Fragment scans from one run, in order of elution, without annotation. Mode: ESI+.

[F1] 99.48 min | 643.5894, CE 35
| m/z | rel. int. |
|---|---|
| 267.207 | 28 |
| 316.311 | 19 |
| 420.261 | 34 |
| 459.946 | 45 |
| 487.343 | 22 |
| 524.563 | 21 |
| 571.301 | 22 |
| 582.450 | 22 |
| 583.820 | 30 |
| 599.595 | 45 |
| 626.600 | 19 |
| 627.259 | 100 |
| 628.138 | 61 |
| 628.797 | 42 |

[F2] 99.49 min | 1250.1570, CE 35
| m/z | rel. int. |
|---|---|
| 729.564 | 4 |
| 743.471 | 9 |
| 981.751 | 18 |
| 995.672 | 53 |
| 1013.360 | 6 |
| 1233.932 | 100 |

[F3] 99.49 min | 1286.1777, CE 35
| m/z | rel. int. |
|---|---|
| 793.269 | 100 |
| 1017.968 | 93 |
| 1270.863 | 93 |

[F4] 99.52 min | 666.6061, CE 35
| m/z | rel. int. |
|---|---|
| 281.263 | 15 |
| 351.339 | 21 |
| 367.367 | 19 |
| 411.475 | 14 |
| 415.146 | 15 |
| 469.560 | 16 |
| 603.365 | 15 |
| 620.223 | 35 |
| 625.408 | 19 |
| 631.292 | 28 |
| 645.152 | 15 |
| 647.638 | 23 |
| 648.568 | 100 |
| 650.585 | 47 |

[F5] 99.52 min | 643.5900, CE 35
| m/z | rel. int. |
|---|---|
| 336.413 | 27 |
| 365.388 | 12 |
| 371.872 | 9 |
| 449.203 | 11 |
| 468.343 | 10 |
| 585.344 | 18 |
| 585.965 | 11 |
| 594.509 | 18 |
| 597.220 | 33 |
| 597.954 | 11 |
| 602.407 | 9 |
| 625.440 | 100 |
| 626.550 | 16 |
| 635.163 | 11 |

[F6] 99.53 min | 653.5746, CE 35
| m/z | rel. int. |
|---|---|
| 201.033 | 19 |
| 215.016 | 21 |
| 229.140 | 11 |
| 313.171 | 8 |
| 333.261 | 11 |
| 351.012 | 8 |
| 355.350 | 18 |
| 369.372 | 13 |
| 383.301 | 100 |
| 384.397 | 26 |
| 389.341 | 20 |
| 401.268 | 29 |
| 635.615 | 14 |
| 636.568 | 12 |

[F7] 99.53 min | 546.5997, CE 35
| m/z | rel. int. |
|---|---|
| 296.369 | 100 |
| 528.610 | 5 |

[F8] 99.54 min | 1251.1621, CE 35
| m/z | rel. int. |
|---|---|
| 743.465 | 15 |
| 981.755 | 22 |
| 995.770 | 71 |
| 1013.146 | 5 |
| 1233.339 | 9 |
| 1233.975 | 100 |

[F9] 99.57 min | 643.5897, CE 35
| m/z | rel. int. |
|---|---|
| 267.146 | 31 |
| 273.055 | 34 |
| 282.230 | 51 |
| 335.389 | 100 |
| 336.400 | 53 |
| 371.116 | 66 |
| 371.903 | 73 |
| 415.421 | 42 |
| 469.082 | 32 |
| 599.739 | 31 |
| 602.093 | 31 |
| 615.396 | 29 |
| 625.325 | 42 |
| 626.620 | 26 |

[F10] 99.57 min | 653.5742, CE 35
| m/z | rel. int. |
|---|---|
| 201.043 | 19 |
| 215.117 | 11 |
| 219.141 | 11 |
| 333.289 | 12 |
| 341.376 | 11 |
| 355.268 | 14 |
| 369.347 | 15 |
| 371.328 | 8 |
| 383.284 | 100 |
| 384.323 | 30 |
| 389.206 | 14 |
| 401.246 | 30 |
| 635.602 | 15 |
| 636.587 | 10 |

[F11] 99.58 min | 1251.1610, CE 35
| m/z | rel. int. |
|---|---|
| 743.554 | 12 |
| 981.661 | 17 |
| 995.732 | 52 |
| 1013.375 | 9 |
| 1233.953 | 100 |

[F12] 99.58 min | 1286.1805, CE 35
| m/z | rel. int. |
|---|---|
| 968.669 | 66 |
| 1042.717 | 93 |
| 1247.274 | 100 |

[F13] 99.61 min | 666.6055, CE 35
| m/z | rel. int. |
|---|---|
| 311.355 | 16 |
| 359.147 | 17 |
| 455.452 | 18 |
| 458.505 | 11 |
| 465.455 | 12 |
| 496.914 | 13 |
| 554.671 | 14 |
| 557.565 | 14 |
| 621.218 | 14 |
| 625.125 | 27 |
| 636.803 | 20 |
| 647.877 | 80 |
| 648.650 | 100 |
| 649.543 | 38 |

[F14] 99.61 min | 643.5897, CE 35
| m/z | rel. int. |
|---|---|
| 186.838 | 19 |
| 335.406 | 47 |
| 336.684 | 26 |
| 365.149 | 16 |
| 562.444 | 17 |
| 574.667 | 16 |
| 585.492 | 23 |
| 593.037 | 17 |
| 593.892 | 29 |
| 595.335 | 23 |
| 597.520 | 37 |
| 624.494 | 21 |
| 625.477 | 100 |
| 626.477 | 18 |

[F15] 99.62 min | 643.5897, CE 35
| m/z | rel. int. |
|---|---|
| 309.218 | 12 |
| 388.380 | 8 |
| 405.895 | 8 |
| 417.249 | 13 |
| 459.181 | 8 |
| 481.311 | 12 |
| 523.374 | 19 |
| 564.987 | 9 |
| 566.697 | 9 |
| 573.428 | 9 |
| 588.513 | 10 |
| 613.490 | 11 |
| 626.637 | 100 |
| 627.479 | 17 |

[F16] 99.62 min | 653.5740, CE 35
| m/z | rel. int. |
|---|---|
| 201.060 | 25 |
| 204.935 | 13 |
| 215.121 | 18 |
| 219.075 | 13 |
| 229.193 | 16 |
| 333.298 | 14 |
| 355.297 | 23 |
| 369.240 | 20 |
| 383.345 | 100 |
| 384.277 | 35 |
| 389.473 | 14 |
| 401.229 | 34 |
| 635.612 | 19 |
| 636.628 | 21 |

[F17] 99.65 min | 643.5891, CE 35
| m/z | rel. int. |
|---|---|
| 221.088 | 18 |
| 244.122 | 16 |
| 249.202 | 18 |
| 319.306 | 18 |
| 417.385 | 16 |
| 432.944 | 23 |
| 459.469 | 26 |
| 511.285 | 21 |
| 541.556 | 21 |
| 599.741 | 20 |
| 626.400 | 68 |
| 627.415 | 100 |
| 628.884 | 19 |
| 634.954 | 41 |

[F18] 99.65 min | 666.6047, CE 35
| m/z | rel. int. |
|---|---|
| 283.260 | 48 |
| 338.202 | 20 |
| 389.283 | 16 |
| 492.312 | 13 |
| 583.420 | 11 |
| 615.407 | 13 |
| 622.656 | 26 |
| 624.432 | 15 |
| 627.136 | 15 |
| 633.465 | 10 |
| 637.566 | 15 |
| 644.126 | 38 |
| 649.706 | 59 |
| 650.690 | 100 |

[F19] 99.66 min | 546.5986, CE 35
| m/z | rel. int. |
|---|---|
| 296.310 | 100 |
| 511.434 | 5 |
| 528.512 | 5 |

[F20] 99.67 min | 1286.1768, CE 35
| m/z | rel. int. |
|---|---|
| 495.197 | 64 |
| 892.954 | 88 |
| 1106.133 | 100 |
| 1202.297 | 52 |

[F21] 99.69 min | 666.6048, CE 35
| m/z | rel. int. |
|---|---|
| 349.038 | 8 |
| 389.683 | 10 |
| 399.753 | 7 |
| 403.397 | 9 |
| 465.502 | 22 |
| 469.573 | 7 |
| 521.461 | 8 |
| 545.638 | 8 |
| 602.501 | 11 |
| 621.681 | 16 |
| 625.552 | 28 |
| 631.690 | 8 |
| 643.041 | 17 |
| 649.618 | 100 |

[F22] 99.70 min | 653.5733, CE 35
| m/z | rel. int. |
|---|---|
| 201.075 | 21 |
| 205.102 | 6 |
| 215.118 | 12 |
| 219.039 | 8 |
| 229.180 | 7 |
| 333.305 | 7 |
| 341.321 | 10 |
| 369.308 | 13 |
| 371.359 | 7 |
| 383.394 | 100 |
| 389.302 | 12 |
| 401.219 | 24 |
| 407.002 | 7 |
| 635.491 | 42 |

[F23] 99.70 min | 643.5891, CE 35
| m/z | rel. int. |
|---|---|
| 317.124 | 68 |
| 372.993 | 100 |
| 459.231 | 33 |
| 472.232 | 32 |
| 572.392 | 29 |
| 585.132 | 34 |
| 595.472 | 90 |
| 598.274 | 25 |
| 603.375 | 52 |
| 608.639 | 37 |
| 609.507 | 37 |
| 612.937 | 27 |
| 623.533 | 37 |
| 626.630 | 76 |

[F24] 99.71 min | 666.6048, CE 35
| m/z | rel. int. |
|---|---|
| 256.192 | 12 |
| 283.329 | 100 |
| 401.156 | 10 |
| 408.265 | 17 |
| 436.405 | 14 |
| 465.219 | 16 |
| 560.246 | 13 |
| 609.676 | 12 |
| 611.250 | 16 |
| 622.421 | 14 |
| 625.552 | 80 |
| 626.686 | 40 |
| 650.046 | 78 |
| 650.988 | 68 |

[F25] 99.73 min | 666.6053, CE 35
| m/z | rel. int. |
|---|---|
| 312.792 | 8 |
| 417.357 | 8 |
| 439.353 | 10 |
| 511.416 | 7 |
| 533.025 | 6 |
| 587.338 | 6 |
| 613.846 | 6 |
| 617.665 | 8 |
| 621.913 | 11 |
| 625.977 | 15 |
| 639.510 | 9 |
| 648.330 | 9 |
| 649.656 | 100 |
| 650.418 | 15 |

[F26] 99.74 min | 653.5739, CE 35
| m/z | rel. int. |
|---|---|
| 187.039 | 11 |
| 201.063 | 16 |
| 215.099 | 17 |
| 219.104 | 9 |
| 229.158 | 9 |
| 327.342 | 8 |
| 341.353 | 9 |
| 355.302 | 15 |
| 369.440 | 13 |
| 383.399 | 100 |
| 389.185 | 14 |
| 401.307 | 23 |
| 406.992 | 9 |
| 635.732 | 19 |

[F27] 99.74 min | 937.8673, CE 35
| m/z | rel. int. |
|---|---|
| 417.265 | 100 |
| 431.173 | 63 |
| 435.308 | 21 |
| 449.347 | 6 |
| 523.592 | 5 |
| 564.318 | 6 |
| 657.859 | 5 |
| 669.308 | 17 |
| 685.477 | 16 |
| 775.191 | 5 |
| 839.883 | 5 |
| 849.272 | 7 |
| 919.647 | 10 |
| 920.680 | 5 |

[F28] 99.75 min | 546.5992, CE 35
| m/z | rel. int. |
|---|---|
| 249.909 | 12 |
| 259.248 | 15 |
| 294.368 | 98 |
| 302.355 | 14 |
| 356.359 | 12 |
| 372.187 | 12 |
| 479.172 | 21 |
| 484.533 | 16 |
| 486.399 | 30 |
| 489.691 | 12 |
| 505.195 | 23 |
| 511.500 | 36 |
| 528.370 | 100 |
| 529.387 | 82 |

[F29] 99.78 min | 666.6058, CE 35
| m/z | rel. int. |
|---|---|
| 279.285 | 12 |
| 340.891 | 11 |
| 349.402 | 18 |
| 352.801 | 12 |
| 390.766 | 23 |
| 417.063 | 13 |
| 465.327 | 18 |
| 541.384 | 19 |
| 580.664 | 14 |
| 625.444 | 13 |
| 639.510 | 18 |
| 645.874 | 10 |
| 649.519 | 100 |
| 650.605 | 32 |

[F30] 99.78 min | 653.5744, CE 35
| m/z | rel. int. |
|---|---|
| 201.056 | 22 |
| 215.065 | 16 |
| 219.045 | 9 |
| 299.244 | 9 |
| 333.324 | 12 |
| 341.333 | 11 |
| 355.344 | 20 |
| 369.305 | 20 |
| 371.343 | 17 |
| 383.383 | 100 |
| 389.355 | 17 |
| 401.258 | 30 |
| 406.854 | 12 |
| 635.506 | 41 |

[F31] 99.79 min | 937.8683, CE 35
| m/z | rel. int. |
|---|---|
| 374.238 | 4 |
| 415.382 | 3 |
| 417.206 | 100 |
| 431.081 | 32 |
| 433.165 | 13 |
| 435.270 | 26 |
| 448.919 | 7 |
| 553.305 | 6 |
| 616.024 | 4 |
| 669.260 | 13 |
| 670.034 | 4 |
| 687.190 | 9 |
| 919.063 | 4 |
| 920.760 | 4 |

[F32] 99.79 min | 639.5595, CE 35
| m/z | rel. int. |
|---|---|
| 343.262 | 4 |
| 369.295 | 9 |
| 371.345 | 19 |
| 387.290 | 12 |
| 389.355 | 100 |
| 406.864 | 54 |
| 603.067 | 3 |
| 611.505 | 24 |
| 621.572 | 93 |

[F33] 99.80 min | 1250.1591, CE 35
| m/z | rel. int. |
|---|---|
| 464.502 | 5 |
| 728.700 | 13 |
| 743.363 | 17 |
| 889.464 | 4 |
| 981.814 | 33 |
| 995.292 | 14 |
| 995.899 | 49 |
| 1014.654 | 5 |
| 1033.197 | 4 |
| 1204.022 | 15 |
| 1219.557 | 5 |
| 1231.954 | 4 |
| 1234.012 | 100 |

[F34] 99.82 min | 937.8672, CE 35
| m/z | rel. int. |
|---|---|
| 417.253 | 100 |
| 431.088 | 45 |
| 433.236 | 7 |
| 435.155 | 11 |
| 447.175 | 7 |
| 451.261 | 11 |
| 535.567 | 7 |
| 626.810 | 16 |
| 669.440 | 19 |
| 685.677 | 12 |
| 723.266 | 7 |
| 798.031 | 8 |
| 906.137 | 9 |
| 919.162 | 8 |

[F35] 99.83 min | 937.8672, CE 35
| m/z | rel. int. |
|---|---|
| 417.256 | 100 |
| 418.313 | 23 |
| 431.178 | 45 |
| 432.067 | 4 |
| 433.337 | 5 |
| 434.202 | 4 |
| 435.271 | 18 |
| 436.160 | 5 |
| 449.049 | 6 |
| 685.658 | 11 |
| 686.627 | 3 |
| 893.702 | 5 |
| 920.165 | 10 |
| 920.880 | 6 |

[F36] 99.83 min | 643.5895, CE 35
| m/z | rel. int. |
|---|---|
| 358.042 | 14 |
| 392.977 | 13 |
| 430.470 | 12 |
| 473.377 | 29 |
| 475.506 | 12 |
| 524.256 | 15 |
| 548.493 | 10 |
| 557.375 | 11 |
| 589.513 | 9 |
| 603.064 | 10 |
| 614.065 | 10 |
| 615.267 | 14 |
| 627.545 | 100 |
| 628.541 | 35 |

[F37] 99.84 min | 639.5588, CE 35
| m/z | rel. int. |
|---|---|
| 233.179 | 3 |
| 283.303 | 6 |
| 369.358 | 7 |
| 371.379 | 25 |
| 373.460 | 3 |
| 387.339 | 10 |
| 389.399 | 88 |
| 406.978 | 56 |
| 579.901 | 4 |
| 603.734 | 6 |
| 611.604 | 19 |
| 620.941 | 13 |
| 621.613 | 100 |

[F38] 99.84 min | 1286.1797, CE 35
| m/z | rel. int. |
|---|---|
| 781.113 | 51 |
| 1169.784 | 79 |
| 1225.898 | 100 |
| 1267.327 | 56 |
| 1267.992 | 85 |

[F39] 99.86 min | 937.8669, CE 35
| m/z | rel. int. |
|---|---|
| 417.195 | 100 |
| 418.270 | 28 |
| 431.169 | 71 |
| 432.241 | 22 |
| 433.191 | 15 |
| 435.236 | 13 |
| 449.060 | 10 |
| 507.321 | 6 |
| 645.741 | 6 |
| 669.325 | 7 |
| 685.586 | 6 |
| 823.757 | 6 |
| 893.721 | 9 |
| 920.550 | 7 |

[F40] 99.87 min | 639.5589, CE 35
| m/z | rel. int. |
|---|---|
| 205.121 | 4 |
| 214.978 | 4 |
| 283.263 | 3 |
| 369.381 | 4 |
| 371.336 | 18 |
| 389.254 | 100 |
| 406.942 | 33 |
| 443.308 | 4 |
| 611.496 | 12 |
| 620.888 | 10 |
| 621.539 | 68 |
| 622.459 | 5 |

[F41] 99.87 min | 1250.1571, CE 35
| m/z | rel. int. |
|---|---|
| 503.356 | 5 |
| 743.517 | 9 |
| 759.888 | 6 |
| 938.044 | 6 |
| 939.017 | 11 |
| 967.080 | 7 |
| 981.650 | 66 |
| 995.328 | 39 |
| 995.983 | 38 |
| 1013.701 | 6 |
| 1089.190 | 11 |
| 1231.378 | 6 |
| 1234.025 | 100 |
| 1250.168 | 11 |

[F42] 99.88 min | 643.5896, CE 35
| m/z | rel. int. |
|---|---|
| 373.041 | 13 |
| 381.002 | 17 |
| 452.226 | 14 |
| 473.462 | 32 |
| 540.488 | 28 |
| 558.700 | 17 |
| 570.878 | 13 |
| 585.676 | 22 |
| 599.605 | 26 |
| 604.268 | 12 |
| 607.067 | 14 |
| 610.081 | 24 |
| 627.510 | 100 |
| 628.512 | 47 |

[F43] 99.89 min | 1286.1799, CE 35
| m/z | rel. int. |
|---|---|
| 957.788 | 47 |
| 1216.649 | 47 |
| 1233.156 | 70 |
| 1244.138 | 65 |
| 1266.265 | 65 |
| 1267.828 | 47 |
| 1282.197 | 100 |

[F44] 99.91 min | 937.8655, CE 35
| m/z | rel. int. |
|---|---|
| 417.263 | 100 |
| 418.327 | 28 |
| 431.118 | 36 |
| 433.221 | 15 |
| 435.125 | 29 |
| 449.158 | 15 |
| 657.729 | 7 |
| 669.484 | 7 |
| 685.632 | 18 |
| 686.552 | 5 |
| 713.986 | 4 |
| 850.609 | 4 |
| 920.100 | 12 |
| 920.938 | 18 |

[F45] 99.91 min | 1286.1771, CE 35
| m/z | rel. int. |
|---|---|
| 730.322 | 72 |
| 846.649 | 72 |
| 1040.782 | 65 |
| 1164.613 | 85 |
| 1260.157 | 59 |
| 1281.165 | 100 |

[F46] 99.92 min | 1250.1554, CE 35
| m/z | rel. int. |
|---|---|
| 743.398 | 11 |
| 981.747 | 18 |
| 995.789 | 59 |
| 1013.517 | 6 |
| 1014.260 | 4 |
| 1233.967 | 100 |

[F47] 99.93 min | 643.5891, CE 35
| m/z | rel. int. |
|---|---|
| 493.265 | 13 |
| 505.525 | 13 |
| 523.544 | 24 |
| 524.477 | 10 |
| 555.566 | 9 |
| 581.210 | 9 |
| 585.306 | 20 |
| 586.134 | 10 |
| 601.919 | 28 |
| 603.724 | 12 |
| 609.564 | 11 |
| 627.555 | 100 |
| 628.304 | 11 |
| 629.587 | 13 |

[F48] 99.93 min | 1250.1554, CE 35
| m/z | rel. int. |
|---|---|
| 477.026 | 5 |
| 667.580 | 6 |
| 729.281 | 5 |
| 743.462 | 23 |
| 761.527 | 6 |
| 981.552 | 23 |
| 995.973 | 36 |
| 1013.580 | 3 |
| 1205.385 | 8 |
| 1231.473 | 14 |
| 1233.928 | 100 |

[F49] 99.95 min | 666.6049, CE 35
| m/z | rel. int. |
|---|---|
| 298.252 | 8 |
| 405.010 | 8 |
| 456.409 | 7 |
| 465.384 | 9 |
| 498.477 | 8 |
| 557.617 | 11 |
| 575.489 | 12 |
| 610.678 | 18 |
| 625.570 | 21 |
| 631.042 | 31 |
| 636.962 | 8 |
| 647.856 | 15 |
| 648.628 | 100 |
| 649.427 | 11 |

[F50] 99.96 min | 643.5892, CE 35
| m/z | rel. int. |
|---|---|
| 208.885 | 12 |
| 248.985 | 7 |
| 284.279 | 7 |
| 389.268 | 8 |
| 444.856 | 6 |
| 497.049 | 7 |
| 500.804 | 8 |
| 513.587 | 11 |
| 574.931 | 7 |
| 602.519 | 14 |
| 608.492 | 16 |
| 613.295 | 9 |
| 625.504 | 100 |
| 626.691 | 9 |

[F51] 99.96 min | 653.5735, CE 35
| m/z | rel. int. |
|---|---|
| 201.101 | 20 |
| 205.017 | 10 |
| 215.109 | 21 |
| 218.894 | 15 |
| 229.134 | 11 |
| 333.346 | 11 |
| 355.309 | 20 |
| 369.333 | 13 |
| 383.294 | 100 |
| 384.361 | 27 |
| 389.198 | 21 |
| 401.214 | 41 |
| 635.609 | 20 |
| 636.650 | 11 |

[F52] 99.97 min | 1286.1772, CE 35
| m/z | rel. int. |
|---|---|
| 456.914 | 25 |
| 705.794 | 22 |
| 757.677 | 33 |
| 1240.706 | 32 |
| 1260.243 | 33 |
| 1264.620 | 100 |
| 1286.181 | 30 |

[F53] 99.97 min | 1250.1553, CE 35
| m/z | rel. int. |
|---|---|
| 743.496 | 10 |
| 981.733 | 16 |
| 995.719 | 50 |
| 1013.206 | 5 |
| 1233.912 | 100 |

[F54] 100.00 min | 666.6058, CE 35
| m/z | rel. int. |
|---|---|
| 259.944 | 18 |
| 474.483 | 16 |
| 505.028 | 17 |
| 509.190 | 16 |
| 514.266 | 15 |
| 520.536 | 15 |
| 607.959 | 16 |
| 609.573 | 15 |
| 610.395 | 16 |
| 619.937 | 21 |
| 625.573 | 58 |
| 630.424 | 24 |
| 647.794 | 43 |
| 648.727 | 100 |

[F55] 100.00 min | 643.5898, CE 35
| m/z | rel. int. |
|---|---|
| 331.175 | 11 |
| 372.178 | 18 |
| 393.240 | 15 |
| 428.722 | 10 |
| 435.524 | 12 |
| 544.415 | 10 |
| 565.430 | 10 |
| 567.528 | 15 |
| 576.236 | 14 |
| 583.591 | 11 |
| 597.758 | 13 |
| 614.622 | 10 |
| 625.367 | 100 |
| 626.120 | 18 |

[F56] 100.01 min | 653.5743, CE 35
| m/z | rel. int. |
|---|---|
| 201.051 | 28 |
| 215.092 | 22 |
| 219.108 | 17 |
| 229.160 | 12 |
| 355.410 | 24 |
| 369.280 | 20 |
| 383.325 | 100 |
| 384.421 | 41 |
| 389.305 | 22 |
| 401.184 | 37 |
| 402.453 | 11 |
| 406.744 | 11 |
| 635.720 | 18 |
| 636.527 | 15 |

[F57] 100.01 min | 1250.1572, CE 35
| m/z | rel. int. |
|---|---|
| 743.502 | 10 |
| 981.698 | 20 |
| 995.667 | 49 |
| 1013.267 | 4 |
| 1233.943 | 100 |

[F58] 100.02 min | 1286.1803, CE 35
| m/z | rel. int. |
|---|---|
| 501.744 | 59 |
| 953.659 | 100 |

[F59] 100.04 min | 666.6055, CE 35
| m/z | rel. int. |
|---|---|
| 311.349 | 26 |
| 423.334 | 11 |
| 440.227 | 6 |
| 455.329 | 8 |
| 539.522 | 6 |
| 604.476 | 9 |
| 610.536 | 6 |
| 621.034 | 9 |
| 621.716 | 9 |
| 622.718 | 13 |
| 625.778 | 11 |
| 647.594 | 44 |
| 648.512 | 100 |
| 649.523 | 13 |

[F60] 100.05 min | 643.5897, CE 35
| m/z | rel. int. |
|---|---|
| 335.397 | 100 |
| 336.200 | 11 |
| 353.288 | 10 |
| 355.833 | 12 |
| 378.181 | 14 |
| 416.500 | 13 |
| 457.561 | 20 |
| 458.339 | 10 |
| 474.696 | 10 |
| 515.325 | 10 |
| 593.783 | 12 |
| 597.486 | 30 |
| 625.552 | 93 |
| 626.534 | 52 |

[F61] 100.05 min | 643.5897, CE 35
| m/z | rel. int. |
|---|---|
| 224.155 | 30 |
| 325.349 | 40 |
| 332.009 | 27 |
| 456.367 | 42 |
| 459.310 | 27 |
| 516.184 | 32 |
| 532.566 | 27 |
| 584.361 | 41 |
| 595.689 | 30 |
| 598.793 | 42 |
| 609.398 | 38 |
| 626.491 | 100 |
| 627.221 | 53 |
| 628.232 | 51 |

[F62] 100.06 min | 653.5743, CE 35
| m/z | rel. int. |
|---|---|
| 201.009 | 30 |
| 215.094 | 25 |
| 219.092 | 11 |
| 333.361 | 14 |
| 355.262 | 19 |
| 369.359 | 16 |
| 371.391 | 12 |
| 383.379 | 100 |
| 384.394 | 21 |
| 389.336 | 20 |
| 401.235 | 33 |
| 402.163 | 12 |
| 635.674 | 19 |
| 636.741 | 10 |

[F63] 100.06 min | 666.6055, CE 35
| m/z | rel. int. |
|---|---|
| 283.286 | 79 |
| 310.242 | 28 |
| 311.385 | 100 |
| 347.402 | 12 |
| 371.263 | 16 |
| 434.795 | 14 |
| 619.734 | 13 |
| 623.249 | 17 |
| 633.767 | 12 |
| 640.045 | 12 |
| 643.378 | 21 |
| 644.125 | 14 |
| 650.080 | 100 |
| 651.105 | 29 |

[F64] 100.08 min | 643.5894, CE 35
| m/z | rel. int. |
|---|---|
| 336.387 | 18 |
| 406.415 | 24 |
| 412.507 | 15 |
| 431.161 | 21 |
| 457.290 | 17 |
| 459.241 | 28 |
| 528.214 | 15 |
| 568.210 | 21 |
| 598.067 | 43 |
| 608.785 | 33 |
| 623.517 | 26 |
| 626.312 | 94 |
| 627.413 | 100 |
| 635.639 | 20 |

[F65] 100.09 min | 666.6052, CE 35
| m/z | rel. int. |
|---|---|
| 283.346 | 100 |
| 325.701 | 12 |
| 397.100 | 13 |
| 413.316 | 10 |
| 430.148 | 13 |
| 466.474 | 18 |
| 470.510 | 11 |
| 519.488 | 14 |
| 555.497 | 25 |
| 622.360 | 15 |
| 625.659 | 19 |
| 647.309 | 16 |
| 650.424 | 64 |
| 651.322 | 16 |

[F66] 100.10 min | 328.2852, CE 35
| m/z | rel. int. |
|---|---|
| 249.254 | 7 |
| 282.339 | 100 |
| 309.257 | 27 |
| 310.256 | 48 |

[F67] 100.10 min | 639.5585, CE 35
| m/z | rel. int. |
|---|---|
| 247.255 | 6 |
| 282.330 | 85 |
| 371.419 | 21 |
| 387.294 | 5 |
| 388.305 | 5 |
| 389.352 | 38 |
| 390.355 | 20 |
| 406.897 | 22 |
| 407.999 | 10 |
| 594.742 | 100 |
| 611.581 | 11 |
| 612.694 | 8 |
| 621.470 | 31 |
| 622.449 | 48 |

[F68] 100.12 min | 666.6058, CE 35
| m/z | rel. int. |
|---|---|
| 298.339 | 21 |
| 312.370 | 19 |
| 389.370 | 26 |
| 433.130 | 15 |
| 456.558 | 14 |
| 515.218 | 15 |
| 607.926 | 25 |
| 623.687 | 22 |
| 625.465 | 29 |
| 631.291 | 31 |
| 642.854 | 40 |
| 649.023 | 100 |
| 649.766 | 44 |
| 650.530 | 30 |

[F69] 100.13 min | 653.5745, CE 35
| m/z | rel. int. |
|---|---|
| 201.051 | 27 |
| 205.044 | 8 |
| 215.065 | 17 |
| 219.041 | 9 |
| 233.120 | 9 |
| 341.287 | 12 |
| 355.375 | 13 |
| 369.407 | 9 |
| 371.391 | 10 |
| 383.349 | 100 |
| 389.287 | 17 |
| 401.273 | 31 |
| 406.787 | 8 |
| 635.607 | 44 |

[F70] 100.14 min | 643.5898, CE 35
| m/z | rel. int. |
|---|---|
| 347.100 | 10 |
| 372.177 | 14 |
| 428.896 | 24 |
| 494.931 | 11 |
| 500.175 | 11 |
| 518.542 | 20 |
| 550.350 | 12 |
| 576.610 | 11 |
| 601.622 | 10 |
| 612.390 | 21 |
| 616.410 | 13 |
| 625.979 | 18 |
| 626.640 | 100 |
| 627.549 | 38 |

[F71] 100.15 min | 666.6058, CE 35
| m/z | rel. int. |
|---|---|
| 280.273 | 14 |
| 283.342 | 100 |
| 313.234 | 14 |
| 464.294 | 17 |
| 520.095 | 24 |
| 605.304 | 18 |
| 609.283 | 18 |
| 623.217 | 25 |
| 624.691 | 23 |
| 626.555 | 40 |
| 639.248 | 30 |
| 649.910 | 24 |
| 650.511 | 75 |
| 651.496 | 38 |

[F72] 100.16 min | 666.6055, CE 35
| m/z | rel. int. |
|---|---|
| 389.287 | 19 |
| 407.032 | 13 |
| 430.440 | 7 |
| 502.380 | 18 |
| 603.540 | 6 |
| 614.279 | 9 |
| 618.466 | 6 |
| 625.664 | 8 |
| 626.287 | 16 |
| 636.314 | 10 |
| 639.683 | 16 |
| 644.922 | 8 |
| 648.619 | 23 |
| 649.741 | 100 |

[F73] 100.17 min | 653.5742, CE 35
| m/z | rel. int. |
|---|---|
| 200.993 | 19 |
| 215.075 | 23 |
| 219.083 | 13 |
| 333.194 | 9 |
| 341.333 | 13 |
| 355.330 | 16 |
| 369.224 | 25 |
| 371.246 | 12 |
| 373.335 | 10 |
| 383.388 | 100 |
| 389.305 | 20 |
| 401.341 | 35 |
| 406.790 | 11 |
| 635.445 | 64 |

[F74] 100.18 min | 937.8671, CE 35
| m/z | rel. int. |
|---|---|
| 383.117 | 4 |
| 417.255 | 100 |
| 429.358 | 4 |
| 431.005 | 31 |
| 433.225 | 3 |
| 435.303 | 15 |
| 449.093 | 18 |
| 473.421 | 3 |
| 656.704 | 5 |
| 669.370 | 9 |
| 685.534 | 6 |
| 699.620 | 3 |
| 891.853 | 6 |
| 919.845 | 4 |

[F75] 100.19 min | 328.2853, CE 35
| m/z | rel. int. |
|---|---|
| 155.089 | 3 |
| 227.172 | 3 |
| 249.265 | 5 |
| 250.256 | 3 |
| 282.281 | 100 |
| 291.342 | 4 |
| 292.248 | 4 |
| 300.183 | 4 |
| 309.219 | 24 |
| 310.290 | 53 |

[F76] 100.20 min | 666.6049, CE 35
| m/z | rel. int. |
|---|---|
| 389.383 | 17 |
| 410.406 | 16 |
| 411.310 | 17 |
| 417.244 | 22 |
| 510.562 | 19 |
| 565.377 | 13 |
| 569.571 | 32 |
| 575.759 | 12 |
| 590.214 | 34 |
| 597.439 | 17 |
| 631.285 | 18 |
| 639.645 | 13 |
| 648.863 | 100 |
| 649.820 | 61 |

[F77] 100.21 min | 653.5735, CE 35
| m/z | rel. int. |
|---|---|
| 201.001 | 23 |
| 215.113 | 25 |
| 233.050 | 8 |
| 327.327 | 12 |
| 355.348 | 14 |
| 369.432 | 11 |
| 371.262 | 14 |
| 383.336 | 100 |
| 389.271 | 13 |
| 401.316 | 32 |
| 407.034 | 10 |
| 439.410 | 11 |
| 634.986 | 20 |
| 635.679 | 56 |

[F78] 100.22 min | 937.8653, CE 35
| m/z | rel. int. |
|---|---|
| 415.292 | 7 |
| 417.151 | 100 |
| 431.124 | 86 |
| 433.139 | 7 |
| 435.169 | 12 |
| 472.324 | 5 |
| 659.354 | 10 |
| 663.807 | 5 |
| 683.392 | 5 |
| 685.192 | 7 |
| 827.678 | 7 |
| 880.188 | 6 |
| 909.171 | 13 |
| 919.678 | 16 |

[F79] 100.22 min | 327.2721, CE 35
| m/z | rel. int. |
|---|---|
| 130.881 | 6 |
| 145.034 | 4 |
| 227.267 | 3 |
| 250.283 | 4 |
| 282.218 | 100 |
| 299.313 | 3 |
| 309.239 | 27 |
| 310.267 | 58 |

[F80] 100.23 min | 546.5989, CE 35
| m/z | rel. int. |
|---|---|
| 282.998 | 6 |
| 284.219 | 5 |
| 297.364 | 100 |
| 381.319 | 6 |
| 389.409 | 5 |
| 490.964 | 7 |
| 500.471 | 5 |
| 501.759 | 5 |
| 511.296 | 6 |
| 515.257 | 5 |
| 528.530 | 37 |
| 529.556 | 22 |
| 533.854 | 6 |
| 537.508 | 18 |

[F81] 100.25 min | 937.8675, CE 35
| m/z | rel. int. |
|---|---|
| 417.203 | 100 |
| 431.193 | 41 |
| 433.329 | 7 |
| 435.360 | 26 |
| 444.860 | 10 |
| 611.453 | 7 |
| 683.760 | 7 |
| 685.382 | 6 |
| 686.153 | 10 |
| 768.571 | 13 |
| 891.413 | 9 |
| 892.341 | 13 |
| 893.210 | 7 |
| 919.920 | 13 |

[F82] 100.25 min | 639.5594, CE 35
| m/z | rel. int. |
|---|---|
| 305.187 | 4 |
| 311.235 | 11 |
| 369.316 | 13 |
| 371.369 | 28 |
| 387.167 | 9 |
| 389.315 | 74 |
| 407.009 | 50 |
| 518.975 | 3 |
| 593.310 | 3 |
| 611.174 | 7 |
| 611.781 | 15 |
| 617.492 | 3 |
| 621.464 | 100 |
| 622.122 | 5 |

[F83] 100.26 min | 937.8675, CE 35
| m/z | rel. int. |
|---|---|
| 354.968 | 6 |
| 417.231 | 100 |
| 418.296 | 18 |
| 431.224 | 22 |
| 433.185 | 6 |
| 435.222 | 27 |
| 449.138 | 15 |
| 450.089 | 6 |
| 459.374 | 8 |
| 669.439 | 19 |
| 685.568 | 13 |
| 686.872 | 7 |
| 785.458 | 5 |
| 919.726 | 5 |

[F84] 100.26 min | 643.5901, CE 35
| m/z | rel. int. |
|---|---|
| 283.108 | 9 |
| 399.257 | 10 |
| 399.979 | 9 |
| 434.415 | 9 |
| 503.311 | 18 |
| 509.402 | 15 |
| 538.431 | 8 |
| 574.752 | 10 |
| 581.502 | 22 |
| 585.615 | 8 |
| 601.322 | 30 |
| 604.472 | 10 |
| 627.576 | 100 |
| 628.342 | 25 |

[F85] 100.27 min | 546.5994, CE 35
| m/z | rel. int. |
|---|---|
| 287.135 | 9 |
| 294.287 | 100 |
| 343.292 | 8 |
| 381.085 | 17 |
| 382.973 | 8 |
| 392.727 | 9 |
| 447.334 | 8 |
| 472.657 | 8 |
| 497.315 | 13 |
| 504.782 | 11 |
| 511.384 | 10 |
| 528.399 | 43 |
| 529.365 | 79 |
| 537.724 | 66 |

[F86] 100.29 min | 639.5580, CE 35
| m/z | rel. int. |
|---|---|
| 205.087 | 3 |
| 283.285 | 9 |
| 284.296 | 4 |
| 369.345 | 9 |
| 371.348 | 24 |
| 388.715 | 7 |
| 389.375 | 67 |
| 406.976 | 52 |
| 497.753 | 5 |
| 603.672 | 5 |
| 611.596 | 11 |
| 621.460 | 100 |

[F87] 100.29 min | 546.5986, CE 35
| m/z | rel. int. |
|---|---|
| 294.334 | 7 |
| 296.364 | 100 |
| 528.425 | 4 |
| 529.354 | 4 |
| 537.693 | 5 |

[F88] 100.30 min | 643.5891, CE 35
| m/z | rel. int. |
|---|---|
| 313.216 | 17 |
| 330.844 | 16 |
| 351.270 | 16 |
| 388.976 | 16 |
| 432.365 | 18 |
| 466.686 | 20 |
| 555.002 | 31 |
| 558.429 | 16 |
| 582.497 | 23 |
| 609.482 | 20 |
| 614.135 | 17 |
| 627.656 | 100 |
| 628.447 | 85 |
| 629.157 | 33 |

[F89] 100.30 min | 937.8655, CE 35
| m/z | rel. int. |
|---|---|
| 415.275 | 6 |
| 417.263 | 100 |
| 418.323 | 23 |
| 431.180 | 41 |
| 432.113 | 18 |
| 435.260 | 35 |
| 436.197 | 9 |
| 449.207 | 14 |
| 450.144 | 9 |
| 669.267 | 11 |
| 685.670 | 18 |
| 860.365 | 6 |
| 893.934 | 5 |
| 919.945 | 8 |

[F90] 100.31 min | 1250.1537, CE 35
| m/z | rel. int. |
|---|---|
| 491.078 | 7 |
| 510.829 | 9 |
| 743.552 | 14 |
| 744.454 | 7 |
| 880.587 | 8 |
| 981.759 | 23 |
| 989.641 | 7 |
| 995.416 | 18 |
| 996.026 | 26 |
| 997.573 | 11 |
| 1013.467 | 9 |
| 1196.262 | 8 |
| 1205.209 | 24 |
| 1233.877 | 100 |

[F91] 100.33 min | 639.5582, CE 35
| m/z | rel. int. |
|---|---|
| 219.001 | 7 |
| 311.308 | 8 |
| 369.220 | 14 |
| 371.376 | 16 |
| 387.199 | 4 |
| 389.252 | 87 |
| 406.946 | 58 |
| 466.997 | 3 |
| 497.731 | 5 |
| 603.259 | 9 |
| 611.518 | 22 |
| 620.923 | 23 |
| 621.624 | 100 |
| 622.304 | 7 |

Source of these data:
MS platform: LTQ-FT (Thermo Fisher Scientific)
Run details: blank injection
Project: LC-MS analysis of parsley
